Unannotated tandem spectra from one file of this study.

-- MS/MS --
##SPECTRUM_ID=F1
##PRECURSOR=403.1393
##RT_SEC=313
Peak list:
373.129(100)
216.205(61)
314.116(44)
385.128(41)
326.114(39)
329.137(17)
311.090(13)
325.064(12)
313.062(10)
263.743(10)
220.197(9)
350.100(9)
209.138(9)

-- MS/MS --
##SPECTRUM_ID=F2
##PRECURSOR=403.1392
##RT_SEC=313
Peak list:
314.116(100)
311.092(54)
269.080(32)
373.127(21)
299.091(21)
326.116(20)
358.108(12)
329.139(10)
234.019(10)
107.852(10)
156.866(10)
311.773(9)
243.927(9)

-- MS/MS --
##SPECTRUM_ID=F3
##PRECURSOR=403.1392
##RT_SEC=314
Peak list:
269.081(100)
299.092(49)
283.096(39)
311.092(22)
121.028(18)
147.044(16)
135.165(10)

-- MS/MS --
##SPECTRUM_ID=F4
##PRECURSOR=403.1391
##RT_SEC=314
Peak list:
314.116(100)
311.093(45)
269.081(38)
326.116(35)
299.093(33)
373.128(19)
329.138(11)
358.107(11)
303.368(10)
386.172(10)
238.077(9)
214.166(9)
67.084(9)

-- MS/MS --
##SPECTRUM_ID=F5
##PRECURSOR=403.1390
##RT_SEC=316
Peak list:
269.081(100)
311.091(56)
121.028(52)
299.092(51)
283.097(43)
268.928(12)
61.912(10)

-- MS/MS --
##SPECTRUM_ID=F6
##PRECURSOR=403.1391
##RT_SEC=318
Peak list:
269.082(100)
283.098(92)
121.028(82)
299.093(68)
311.092(31)
147.043(26)
304.285(20)
61.012(19)
123.163(18)
286.852(18)

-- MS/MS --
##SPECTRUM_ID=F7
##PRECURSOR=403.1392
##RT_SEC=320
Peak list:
269.081(100)
314.115(98)
311.092(76)
299.092(43)
304.287(22)
260.264(21)
173.009(21)
62.915(19)
127.984(18)
97.877(18)
70.062(18)

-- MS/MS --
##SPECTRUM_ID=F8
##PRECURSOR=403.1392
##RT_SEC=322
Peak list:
269.082(100)
299.092(54)
283.097(48)
121.028(43)
254.057(29)
240.042(26)
181.021(24)
145.918(22)
68.987(21)

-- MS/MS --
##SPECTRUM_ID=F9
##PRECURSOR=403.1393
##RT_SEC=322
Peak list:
373.129(100)
314.116(99)
216.210(76)
326.115(58)
329.137(52)
358.105(21)
311.092(20)
131.137(14)
381.853(12)
245.015(12)

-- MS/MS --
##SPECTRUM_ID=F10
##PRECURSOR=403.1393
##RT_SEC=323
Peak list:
314.116(100)
311.091(99)
269.081(95)
299.092(64)
355.960(18)
372.959(17)
129.882(16)
67.902(16)
60.951(16)

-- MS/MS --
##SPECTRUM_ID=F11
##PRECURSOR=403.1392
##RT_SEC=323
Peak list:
269.082(100)
121.028(94)
299.092(44)
283.096(33)
101.903(20)
55.003(20)

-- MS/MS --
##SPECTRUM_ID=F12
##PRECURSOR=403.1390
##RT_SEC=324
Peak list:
311.092(100)
314.116(96)
299.092(96)
269.081(84)
201.932(21)
136.939(20)

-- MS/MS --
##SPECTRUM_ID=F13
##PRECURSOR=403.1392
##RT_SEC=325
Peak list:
269.081(100)
299.093(77)
121.028(43)
283.096(32)
147.044(30)
241.082(22)
112.899(20)
92.974(18)

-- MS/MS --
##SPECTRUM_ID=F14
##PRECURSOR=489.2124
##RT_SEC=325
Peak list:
191.034(100)
245.079(21)
366.214(16)
146.189(16)

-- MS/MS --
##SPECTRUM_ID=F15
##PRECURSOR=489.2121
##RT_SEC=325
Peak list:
191.033(100)
489.212(88)
61.976(20)
156.993(19)
174.816(18)

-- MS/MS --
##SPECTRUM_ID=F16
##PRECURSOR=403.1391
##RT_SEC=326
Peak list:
311.092(100)
269.081(99)
314.115(93)
299.092(83)
117.148(15)

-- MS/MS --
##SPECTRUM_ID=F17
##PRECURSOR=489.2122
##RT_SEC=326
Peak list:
191.034(100)
329.138(9)
245.081(7)
177.090(6)
123.080(6)
206.057(5)
443.207(3)
205.050(3)
311.129(2)
259.095(2)
489.210(2)
385.171(2)
371.186(2)
238.047(2)
355.155(1)
203.105(1)
476.215(1)
261.113(1)
176.048(1)
273.075(1)
429.461(1)
81.014(1)
153.168(1)
95.048(1)

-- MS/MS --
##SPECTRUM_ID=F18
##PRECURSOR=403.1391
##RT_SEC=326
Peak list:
269.081(100)
121.028(89)
283.098(54)
73.002(26)
399.241(25)
157.040(25)
87.939(21)
63.083(21)

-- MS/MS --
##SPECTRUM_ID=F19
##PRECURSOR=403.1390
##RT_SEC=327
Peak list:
314.114(100)
299.091(81)
311.092(80)
269.080(74)
326.117(27)
192.078(21)
127.169(19)
311.843(18)
338.784(17)
104.094(17)
158.125(17)
52.897(16)
50.913(15)

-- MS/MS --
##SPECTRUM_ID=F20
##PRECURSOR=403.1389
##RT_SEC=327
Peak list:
373.128(100)
216.205(95)
314.116(90)
326.115(88)
329.141(32)
311.092(25)
385.469(16)
227.846(16)
257.923(15)
55.910(13)

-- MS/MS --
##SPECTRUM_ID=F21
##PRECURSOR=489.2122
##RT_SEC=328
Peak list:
191.034(100)
245.081(7)
259.097(5)
205.050(3)
147.044(3)
178.026(2)
163.039(2)
229.050(2)
273.077(2)
119.049(2)
203.034(2)
135.080(2)
201.091(2)
123.080(2)
83.049(2)
229.086(1)

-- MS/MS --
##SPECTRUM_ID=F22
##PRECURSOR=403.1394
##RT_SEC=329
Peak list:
373.129(100)
314.116(94)
311.091(56)
326.116(53)
329.142(35)
81.079(16)
118.926(15)
54.025(12)

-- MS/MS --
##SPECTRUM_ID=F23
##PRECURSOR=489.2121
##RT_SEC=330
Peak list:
191.034(100)
206.058(12)
245.081(10)
443.207(10)
259.097(8)
371.186(8)
273.077(8)
329.138(6)
229.086(3)
425.196(3)
238.048(2)
353.176(2)
177.091(2)
56.018(1)

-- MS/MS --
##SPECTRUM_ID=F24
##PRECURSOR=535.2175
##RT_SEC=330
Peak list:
191.034(100)
304.294(11)
364.228(10)
482.106(10)
51.914(7)

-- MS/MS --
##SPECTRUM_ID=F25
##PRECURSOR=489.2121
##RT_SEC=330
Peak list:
191.034(100)
245.081(9)
259.098(4)
229.050(3)
119.049(2)
158.167(2)
178.027(2)
79.054(2)
88.929(2)

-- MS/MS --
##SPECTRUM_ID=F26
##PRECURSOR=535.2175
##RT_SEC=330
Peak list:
489.213(100)
304.290(16)
73.987(13)
213.125(13)
60.962(11)
75.060(11)

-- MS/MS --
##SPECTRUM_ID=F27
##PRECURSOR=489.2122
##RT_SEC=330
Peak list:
443.206(100)
216.238(55)
191.034(52)
489.212(38)
329.137(16)
63.929(9)
155.855(8)
55.980(7)

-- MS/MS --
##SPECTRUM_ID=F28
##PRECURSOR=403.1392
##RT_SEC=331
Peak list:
314.115(100)
311.092(65)
299.093(56)
269.081(51)
283.095(17)
253.046(14)
97.068(14)
178.789(14)

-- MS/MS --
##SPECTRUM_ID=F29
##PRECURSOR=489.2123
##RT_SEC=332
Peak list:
443.206(100)
216.230(86)
489.215(20)
191.034(18)
199.014(15)
66.066(14)

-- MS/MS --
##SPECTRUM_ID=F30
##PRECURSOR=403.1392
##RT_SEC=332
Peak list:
373.129(100)
314.116(73)
326.115(48)
329.138(25)
311.091(15)
377.833(12)
367.007(11)
317.711(11)
140.076(11)
62.885(10)

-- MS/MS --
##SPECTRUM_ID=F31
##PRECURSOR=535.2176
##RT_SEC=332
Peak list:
191.034(100)
221.394(90)
87.635(69)
69.701(68)
77.673(63)
73.643(62)
268.177(62)

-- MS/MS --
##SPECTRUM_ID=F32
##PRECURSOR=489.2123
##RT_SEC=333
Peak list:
216.233(100)
191.034(85)
114.101(17)
115.883(14)
58.982(13)

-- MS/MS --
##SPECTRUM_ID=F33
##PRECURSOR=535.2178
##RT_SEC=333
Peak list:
216.227(100)
191.034(70)
304.297(22)
153.858(19)
54.940(18)
145.966(16)
56.929(15)

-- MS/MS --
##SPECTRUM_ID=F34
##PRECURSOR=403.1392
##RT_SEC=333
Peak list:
269.081(100)
121.028(62)
283.097(48)
147.886(27)
299.092(27)
105.094(26)
53.933(23)

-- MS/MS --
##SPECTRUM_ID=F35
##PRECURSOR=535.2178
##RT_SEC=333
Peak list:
215.591(100)
110.522(21)
188.304(20)
517.613(18)
72.490(18)
76.141(18)
63.958(17)
229.322(17)
71.277(17)
56.737(16)
165.283(16)
180.043(16)
51.605(14)

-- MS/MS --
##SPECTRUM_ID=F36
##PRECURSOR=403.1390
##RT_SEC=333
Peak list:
373.129(100)
314.115(92)
326.116(31)
358.102(31)
311.092(22)
329.139(21)
119.014(18)
112.014(16)
224.057(16)

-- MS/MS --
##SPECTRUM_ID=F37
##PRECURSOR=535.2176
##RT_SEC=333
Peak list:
334.873(100)
252.274(92)
246.978(88)
477.857(84)
229.917(83)

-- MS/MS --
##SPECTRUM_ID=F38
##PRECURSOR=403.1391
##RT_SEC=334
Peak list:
311.092(100)
314.114(92)
269.082(86)
299.093(44)
304.285(33)
332.849(22)
51.941(22)
323.273(22)
55.043(22)

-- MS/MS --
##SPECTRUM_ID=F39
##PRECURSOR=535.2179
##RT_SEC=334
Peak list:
216.239(100)
304.284(20)
52.071(19)
349.934(17)
301.051(15)
110.089(14)
60.940(14)

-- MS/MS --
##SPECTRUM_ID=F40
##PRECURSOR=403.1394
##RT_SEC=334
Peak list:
314.116(100)
373.129(99)
326.116(79)
311.091(38)
329.138(35)
358.104(20)
301.927(16)
234.240(16)
79.081(15)

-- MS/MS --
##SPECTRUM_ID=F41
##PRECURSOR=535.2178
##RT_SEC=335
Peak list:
216.241(100)
176.010(17)
437.453(16)
509.086(16)
399.712(15)
84.067(15)

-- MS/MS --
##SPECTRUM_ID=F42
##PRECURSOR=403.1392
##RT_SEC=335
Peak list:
314.115(100)
311.092(78)
269.081(56)
299.091(27)
96.044(15)
188.237(12)
192.228(11)

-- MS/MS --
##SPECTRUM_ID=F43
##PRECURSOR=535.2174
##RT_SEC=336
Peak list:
216.236(100)
304.288(22)
506.376(16)
142.859(14)
212.264(13)

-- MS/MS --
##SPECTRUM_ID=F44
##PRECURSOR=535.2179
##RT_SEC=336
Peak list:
184.863(100)
70.924(88)
79.927(80)
67.891(80)

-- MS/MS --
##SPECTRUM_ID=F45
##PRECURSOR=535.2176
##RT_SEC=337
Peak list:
216.234(100)
500.160(20)
203.160(17)
497.880(16)
55.987(15)

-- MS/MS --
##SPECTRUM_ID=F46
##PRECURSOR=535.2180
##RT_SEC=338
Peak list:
215.325(100)
215.295(52)
304.294(27)
57.643(26)
64.546(26)
51.740(24)
318.883(24)
68.845(22)

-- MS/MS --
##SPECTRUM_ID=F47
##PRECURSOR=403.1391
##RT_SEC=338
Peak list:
311.091(100)
314.116(64)
269.081(39)
299.094(36)
283.099(34)
109.986(25)

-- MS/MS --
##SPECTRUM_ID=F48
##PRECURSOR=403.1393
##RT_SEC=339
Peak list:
121.028(100)
299.091(100)
269.080(98)
283.096(80)
263.745(55)
101.085(54)
83.117(49)
271.037(48)

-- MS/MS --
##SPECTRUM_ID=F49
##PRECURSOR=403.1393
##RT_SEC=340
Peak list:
314.116(100)
311.092(94)
269.083(37)
299.091(26)
229.830(22)
195.035(21)
88.910(19)

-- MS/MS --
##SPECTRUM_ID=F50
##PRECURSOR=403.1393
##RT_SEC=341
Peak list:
269.081(100)
299.092(97)
121.028(60)
283.098(37)
63.096(27)
110.034(24)
52.069(24)

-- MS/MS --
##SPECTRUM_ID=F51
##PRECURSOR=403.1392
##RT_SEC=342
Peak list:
216.212(100)
373.128(98)
314.115(55)
326.116(53)
329.139(16)
111.905(15)
295.104(14)
283.098(14)
90.956(13)
59.066(12)
95.921(12)
